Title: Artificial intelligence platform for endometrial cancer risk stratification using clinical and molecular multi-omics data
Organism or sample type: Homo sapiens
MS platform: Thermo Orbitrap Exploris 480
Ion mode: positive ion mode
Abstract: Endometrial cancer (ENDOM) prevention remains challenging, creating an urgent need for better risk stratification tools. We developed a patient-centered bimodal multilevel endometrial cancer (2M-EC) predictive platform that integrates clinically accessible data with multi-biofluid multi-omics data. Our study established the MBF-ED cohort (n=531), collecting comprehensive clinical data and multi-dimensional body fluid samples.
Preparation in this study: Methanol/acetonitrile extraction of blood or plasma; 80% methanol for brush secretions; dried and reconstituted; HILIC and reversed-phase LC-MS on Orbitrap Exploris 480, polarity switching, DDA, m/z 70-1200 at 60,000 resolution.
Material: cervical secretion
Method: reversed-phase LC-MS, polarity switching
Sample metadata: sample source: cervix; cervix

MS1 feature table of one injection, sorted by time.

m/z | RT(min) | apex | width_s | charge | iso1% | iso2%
625.517 | 9.01 | 1.1e6 | 10 | - | - | -
901.626 | 9.02 | 3.7e6 | 3 | 2 | 130 | -
686.542 | 9.02 | 2.5e6 | 3 | - | - | -
406.368 | 9.02 | 1.2e6 | 4 | - | - | -
103.134 | 9.02 | 7.4e5 | 8 | - | - | -
550.386 | 9.03 | 4.5e6 | 4 | - | - | -
314.305 | 9.03 | 4.3e6 | 3 | - | - | -
130.123 | 9.03 | 1.3e6 | 22 | - | - | -
846.549 | 9.03 | 8.9e5 | 7 | - | - | -
73.717 | 9.05 | 2.5e6 | 3 | - | - | -
83.060 | 9.05 | 1.1e6 | 58 | - | - | -
792.592 | 9.06 | 4.5e6 | 24 | - | - | -
642.515 | 9.06 | 3.2e6 | 3 | - | - | -
391.342 | 9.06 | 1.8e6 | 5 | - | - | -
73.076 | 9.07 | 2.1e6 | 127 | - | - | -
764.537 | 9.08 | 1.9e6 | 9 | 1 | 62 | -
583.509 | 9.08 | 1.2e6 | 11 | - | - | -
170.154 | 9.09 | 4.5e6 | 5 | - | - | -
135.117 | 9.09 | 3.3e6 | 4 | - | - | -
177.164 | 9.09 | 3.1e6 | 4 | - | - | -
156.138 | 9.09 | 2.9e6 | 5 | - | - | -
114.091 | 9.09 | 2.8e6 | 5 | - | - | -
70.570 | 9.09 | 2.3e6 | 4 | - | - | -
167.143 | 9.09 | 2.2e6 | 5 | - | - | -
121.101 | 9.09 | 2.1e6 | 5 | - | - | -
195.174 | 9.09 | 1.9e6 | 3 | - | - | -
83.086 | 9.09 | 1.9e6 | 4 | - | - | -
117.139 | 9.09 | 1.9e6 | 40 | - | - | -
111.081 | 9.09 | 1.8e6 | 3 | - | - | -
84.397 | 9.09 | 1.7e6 | 22 | - | - | -
123.117 | 9.09 | 1.6e6 | 4 | - | - | -
439.203 | 9.09 | 1.6e6 | 8 | - | - | -
632.171 | 9.09 | 1.5e6 | 9 | - | - | -
165.164 | 9.09 | 1.1e6 | 3 | - | - | -
304.284 | 9.09 | 1.0e6 | 13 | - | - | -
128.107 | 9.10 | 3.0e6 | 4 | - | - | -
191.180 | 9.10 | 2.9e6 | 4 | - | - | -
304.261 | 9.10 | 2.8e6 | 3 | - | - | -
618.182 | 9.10 | 2.0e6 | 15 | - | - | -
100.076 | 9.10 | 1.7e6 | 6 | - | - | -
